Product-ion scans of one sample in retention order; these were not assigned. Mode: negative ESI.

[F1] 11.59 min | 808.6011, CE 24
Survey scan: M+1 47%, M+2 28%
[61.9870,1000];[92.0751,309];[255.2338,276];[256.2375,133];[279.2319,142];[281.2497,831];[282.2523,209];[369.0204,104];
[424.4442,114];[758.6047,108]

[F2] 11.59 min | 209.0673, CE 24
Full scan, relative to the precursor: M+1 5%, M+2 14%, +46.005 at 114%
[61.9870,256];[76.9177,145];[76.9687,336];[89.9239,166];[119.9616,228];[177.8594,317];[191.0564,236];[197.9698,139];
[207.0117,361];[209.0668,1000]

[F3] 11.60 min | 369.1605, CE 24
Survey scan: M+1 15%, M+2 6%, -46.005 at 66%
[61.9869,933];[68.0056,294];[69.9641,279];[253.7195,293];[311.1696,1000];[331.0474,336]

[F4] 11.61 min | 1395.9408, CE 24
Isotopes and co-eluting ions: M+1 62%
[114.1269,378];[152.9952,674];[253.2167,568];[279.2331,1000];[536.9696,438];[605.8481,398];[656.3167,349];[860.9545,406];
[1251.6869,486]

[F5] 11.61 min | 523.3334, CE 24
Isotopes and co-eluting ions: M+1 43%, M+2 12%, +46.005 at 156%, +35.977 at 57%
[61.9871,813];[87.0223,130];[92.0729,509];[92.0784,198];[391.2355,1000];[392.2380,229];[449.8982,169]

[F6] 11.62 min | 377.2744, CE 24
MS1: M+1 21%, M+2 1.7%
[61.9873,789];[82.1009,859];[91.9096,736];[92.0723,1000];[92.0770,891];[182.8827,803];[342.8963,925]

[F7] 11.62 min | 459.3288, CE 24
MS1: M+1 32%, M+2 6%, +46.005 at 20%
[51.0353,24];[51.0374,43];[52.9295,14];[61.9869,17];[77.9445,17];[138.8968,19];[263.9900,21];[339.1998,21];
[406.2673,20];[459.3281,1000]

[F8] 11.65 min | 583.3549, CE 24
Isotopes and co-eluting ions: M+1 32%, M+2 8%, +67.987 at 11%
[53.9208,128];[61.9869,108];[92.0766,168];[171.8484,154];[198.9660,130];[221.1814,140];[390.6919,130];[391.2350,1000];
[392.2378,258];[523.3322,380]

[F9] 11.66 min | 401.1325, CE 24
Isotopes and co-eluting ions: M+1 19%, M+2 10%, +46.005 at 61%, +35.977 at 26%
[61.9870,212];[86.8902,154];[89.8699,159];[92.0750,564];[216.9465,217];[265.0761,178];[269.0336,1000];[270.0352,205];
[290.0069,201];[307.7034,218]

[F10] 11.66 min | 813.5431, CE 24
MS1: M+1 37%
[61.9869,447];[79.1056,164];[82.1042,147];[92.0728,162];[180.1124,154];[203.8409,186];[277.2193,215];[281.2489,1000];
[282.2535,311]

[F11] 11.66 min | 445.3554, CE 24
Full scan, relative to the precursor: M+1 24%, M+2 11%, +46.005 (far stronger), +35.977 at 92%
[62.0271,186];[79.9613,196];[88.0681,192];[95.9410,208];[115.9327,192];[245.1037,224];[445.3603,1000]

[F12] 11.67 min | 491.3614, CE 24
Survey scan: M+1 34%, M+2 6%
[92.0733,630];[285.7846,518];[315.0782,577];[339.2005,1000];[407.0427,661];[413.6514,613]

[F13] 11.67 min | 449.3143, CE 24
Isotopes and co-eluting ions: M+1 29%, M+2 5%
[53.0700,481];[61.9869,677];[74.8994,502];[80.9599,470];[92.0732,1000];[151.8898,641];[258.3032,562];[269.0353,678];
[282.8696,591];[355.1764,647]

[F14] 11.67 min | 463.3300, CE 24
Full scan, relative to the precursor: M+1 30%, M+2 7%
[57.0008,31];[59.0125,1000];[60.0157,32];[61.9869,275];[92.0750,110];[117.9127,37];[135.9876,39];[341.7534,44]

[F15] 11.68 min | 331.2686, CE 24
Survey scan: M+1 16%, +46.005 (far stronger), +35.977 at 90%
[53.5024,149];[55.1900,141];[60.6326,182];[61.9871,194];[64.3438,199];[144.8030,184];[160.8437,175];[331.2681,1000]

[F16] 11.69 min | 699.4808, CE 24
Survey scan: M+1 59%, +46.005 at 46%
[61.9870,846];[92.0743,143];[249.0033,50];[279.2338,72];[281.2218,46];[281.2478,290];[505.3225,86];[506.3242,98];
[625.7866,54];[699.4792,1000]

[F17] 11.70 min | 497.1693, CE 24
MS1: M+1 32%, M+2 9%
[56.9013,75];[61.9868,151];[92.0762,147];[163.9417,101];[171.9828,177];[328.2874,113];[438.2382,128];[497.1688,1000]

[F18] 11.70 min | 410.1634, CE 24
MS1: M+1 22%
[61.9870,134];[92.0719,113];[116.0632,89];[206.0994,86];[261.0750,92];[294.1138,85];[325.1852,1000];[326.1879,205];
[340.2000,105];[348.2193,94]

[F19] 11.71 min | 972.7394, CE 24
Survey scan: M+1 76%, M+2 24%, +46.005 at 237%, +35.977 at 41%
[71.0123,771];[89.0231,1000];[101.0236,835];[113.0235,567];[115.9199,626];[119.0336,890];[179.0556,481];[209.8127,511];
[972.7490,592]

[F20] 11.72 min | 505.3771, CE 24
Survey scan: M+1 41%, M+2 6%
[59.0125,1000];[60.0158,25];[61.9870,24];[92.0728,36];[445.3578,66];[446.3586,22];[459.3281,110];[460.3325,55]

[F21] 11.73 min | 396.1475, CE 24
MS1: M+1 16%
[61.9870,590];[83.0492,84];[92.0738,195];[122.0435,70];[268.1841,82];[306.2348,80];[311.1693,1000];[312.1721,246];
[339.2001,149];[396.1478,78]

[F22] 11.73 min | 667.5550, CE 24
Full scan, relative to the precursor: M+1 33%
[55.0398,781];[143.0128,1000];[177.0047,868];[273.2456,858];[438.2963,906]

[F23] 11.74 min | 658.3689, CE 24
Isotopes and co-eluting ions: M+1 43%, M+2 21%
[61.9870,1000];[92.0722,115];[162.1249,49];[205.8671,47];[268.7659,46];[389.0159,55]

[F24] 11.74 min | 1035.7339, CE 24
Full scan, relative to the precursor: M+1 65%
[89.0231,417];[92.0750,1000];[109.9454,291];[161.0452,342];[510.4352,354];[627.0659,336];[973.7421,530];[982.5620,486]

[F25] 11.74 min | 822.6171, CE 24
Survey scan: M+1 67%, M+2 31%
[61.9870,1000];[91.8854,24];[92.0711,48];[92.0771,68];[241.0695,29];[281.2504,133];[356.7236,30];[629.5236,45];
[679.0433,32];[702.9505,33]

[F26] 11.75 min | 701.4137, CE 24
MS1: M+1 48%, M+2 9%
[61.9870,1000];[77.1096,35];[100.9462,33];[253.2178,48];[255.2332,130];[272.0199,39];[281.2494,264];[699.4807,232]

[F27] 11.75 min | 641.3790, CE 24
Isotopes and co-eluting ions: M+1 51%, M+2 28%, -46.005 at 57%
[61.9870,679];[382.8368,300];[463.2760,732];[464.2780,359];[505.3206,1000];[506.3242,426]

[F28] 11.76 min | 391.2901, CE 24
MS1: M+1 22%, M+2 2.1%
[59.0125,1000];[92.0770,24]

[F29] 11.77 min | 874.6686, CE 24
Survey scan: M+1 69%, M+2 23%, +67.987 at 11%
[61.9870,1000];[78.9578,50];[92.0731,65];[127.0002,44];[168.0429,76];[281.2493,87];[309.2809,50];[797.6544,95];
[798.6628,236];[799.6699,120]

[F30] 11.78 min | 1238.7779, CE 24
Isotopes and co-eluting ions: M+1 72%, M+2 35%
[92.0714,344];[92.0765,1000];[114.9246,307];[189.2176,356];[338.1917,391];[399.0693,423];[505.4461,348];[511.0856,389];
[529.6105,341]

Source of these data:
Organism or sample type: Homo sapiens
Mass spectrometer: Thermo Q Exactive Orbitrap
Strain: K562
Material: cultured cells
Genotype: IFITM3 overexpression
Sample: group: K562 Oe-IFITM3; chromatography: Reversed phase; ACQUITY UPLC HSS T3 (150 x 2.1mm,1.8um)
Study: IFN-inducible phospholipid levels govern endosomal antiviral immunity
